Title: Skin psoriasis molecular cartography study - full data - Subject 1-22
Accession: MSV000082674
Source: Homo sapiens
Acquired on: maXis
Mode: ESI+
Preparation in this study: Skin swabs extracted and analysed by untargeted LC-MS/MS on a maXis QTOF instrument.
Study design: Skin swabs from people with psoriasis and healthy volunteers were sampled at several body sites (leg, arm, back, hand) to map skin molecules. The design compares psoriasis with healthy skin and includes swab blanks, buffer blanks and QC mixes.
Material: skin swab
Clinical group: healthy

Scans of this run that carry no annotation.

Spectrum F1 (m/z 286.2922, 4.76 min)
strong (>30%): 240.2307 286.2948
medium (5-30%): 241.2336
weak (<5%): 83.0814 137.0982 171.1157 189.1065 221.0322 221.1819 263.0266

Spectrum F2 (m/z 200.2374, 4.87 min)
strong (>30%): 200.2380
medium (5-30%): 178.9810

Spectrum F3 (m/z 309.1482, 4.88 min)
strong (>30%): 309.1512
medium (5-30%): 107.0446 117.0848 149.1379 151.0084 162.0653 253.0896 273.0934 290.2028 291.2041

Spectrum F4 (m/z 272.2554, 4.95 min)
strong (>30%): 272.2589
medium (5-30%): 104.0706 118.0878 249.0518 254.2625
weak (<5%): 199.9895 205.0875

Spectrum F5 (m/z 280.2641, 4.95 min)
strong (>30%): 95.0855 218.0490 238.9763 243.2124 247.1004 250.2668 260.9718 262.1851 263.2442 278.2394

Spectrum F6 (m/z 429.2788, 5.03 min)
strong (>30%): 429.2820
medium (5-30%): 99.0422 122.1151 167.1140 221.1124 235.0898 258.1180 269.2174 313.0678 387.2336

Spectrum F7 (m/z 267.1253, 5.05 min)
strong (>30%): 111.0455 117.0555 119.0523 131.0731 133.1020 207.1394 225.1947 249.1487 250.1158

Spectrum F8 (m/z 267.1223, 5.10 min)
strong (>30%): 119.0485 131.0655
medium (5-30%): 95.0533 109.0970 135.0715 159.1214 175.1075 225.1412 231.1330 249.1015

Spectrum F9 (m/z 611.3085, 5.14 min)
strong (>30%): 611.3077
medium (5-30%): 225.0922 401.2193 423.2033 437.2125 451.2405
weak (<5%): 139.1061 409.1603 410.1821 609.3772

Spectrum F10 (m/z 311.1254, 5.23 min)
strong (>30%): 291.1936 293.2069 311.1278
medium (5-30%): 97.0625 123.0784 155.1031 215.1850 241.1936 257.1855 309.2069

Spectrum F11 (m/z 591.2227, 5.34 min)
strong (>30%): 163.0727 188.0867 189.0939 203.1066 205.0491 247.0591 289.1510 306.1810 327.1619 591.2178

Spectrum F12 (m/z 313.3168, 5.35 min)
strong (>30%): 268.2634 313.3192
medium (5-30%): 195.1368 199.1246 247.1592 269.2762 277.2155 279.2370 295.2275 311.1965

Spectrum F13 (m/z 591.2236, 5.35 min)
strong (>30%): 137.0625 189.0899 247.0635 289.1480 311.1368
medium (5-30%): 93.0672 99.0466 137.0939 187.0741 223.1307

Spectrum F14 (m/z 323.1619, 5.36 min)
strong (>30%): 323.1605
medium (5-30%): 157.0604 176.0813 177.0884 202.1009 229.1329 243.1056 266.0978 282.1144 321.1645

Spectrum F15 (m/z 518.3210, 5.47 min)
strong (>30%): 184.0724 518.3224
medium (5-30%): 105.1103 185.0727 248.9224 249.0744 311.1862 336.2607 433.9288 435.2896

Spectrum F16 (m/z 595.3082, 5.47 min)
strong (>30%): 595.3104
medium (5-30%): 167.0693 227.1308 255.2088 292.8967 311.1282 360.2135 364.2478 407.2094 593.3368

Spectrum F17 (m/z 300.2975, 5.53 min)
strong (>30%): 282.2763
medium (5-30%): 85.0972 95.0838 211.2016 252.2693 257.2547 264.2504 281.1742 283.2786 284.2856

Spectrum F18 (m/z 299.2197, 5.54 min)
strong (>30%): 282.2791 299.2174
medium (5-30%): 97.0650 99.0463 123.1208 132.0906 197.1539 252.2684 264.2681 283.2843

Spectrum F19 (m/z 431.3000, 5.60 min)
strong (>30%): 431.2967
medium (5-30%): 131.0726 188.0951 292.1606 303.1505 315.1876 342.1258 397.2018 429.2586 429.3012

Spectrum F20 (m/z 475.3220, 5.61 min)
strong (>30%): 475.3280
medium (5-30%): 123.1153 141.0812 183.1722 189.1195 268.1216 285.1896 337.2688 458.2874 473.2481

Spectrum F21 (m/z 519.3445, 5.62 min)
strong (>30%): 519.3469
medium (5-30%): 158.0747 167.0716 184.0728 216.1360 245.2240 255.2486 471.0943 517.3004 517.3425

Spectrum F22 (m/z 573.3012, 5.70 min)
strong (>30%): 313.2755
medium (5-30%): 217.1296 231.1223 314.2695 333.1608 361.2132 373.2420 384.2297 387.2363 415.2311

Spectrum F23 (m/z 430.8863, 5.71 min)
strong (>30%): 98.9847 208.9551 210.9505 318.9181 320.9191 367.1498 385.1579 430.8895
medium (5-30%): 287.1959 428.8926

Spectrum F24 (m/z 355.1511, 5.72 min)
strong (>30%): 313.1905 355.1519
medium (5-30%): 91.0533 99.0835 257.1820 285.1399 299.0556 314.3074 331.2037 337.2784

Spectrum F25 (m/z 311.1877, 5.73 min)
strong (>30%): 85.1056 99.1151 113.1310 293.2090 294.2114
medium (5-30%): 86.1042 93.0692 234.2073 277.1207 293.1750

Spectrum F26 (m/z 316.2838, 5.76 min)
strong (>30%): 298.2685 316.2806
medium (5-30%): 99.1022 117.1080 134.1139 241.2118 269.2065 297.2993 299.2472 299.2747

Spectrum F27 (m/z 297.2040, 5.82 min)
strong (>30%): 279.2285 297.1997
medium (5-30%): 95.0892 125.0581 165.0204 169.1575 215.0611 215.1766 257.2487 280.2379

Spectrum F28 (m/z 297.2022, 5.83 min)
strong (>30%): 135.0820 223.1718 256.9857 257.2522 260.1200 265.2107 268.1415 278.2181 295.1919
medium (5-30%): 229.0759

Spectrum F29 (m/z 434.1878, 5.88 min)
strong (>30%): 225.1547 393.1566 411.1712 412.1805
medium (5-30%): 241.1502 243.1615 287.1885 297.2373 331.2159 432.2705

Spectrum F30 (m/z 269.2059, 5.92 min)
strong (>30%): 269.2076
medium (5-30%): 123.1161 174.0963
weak (<5%): 233.1881
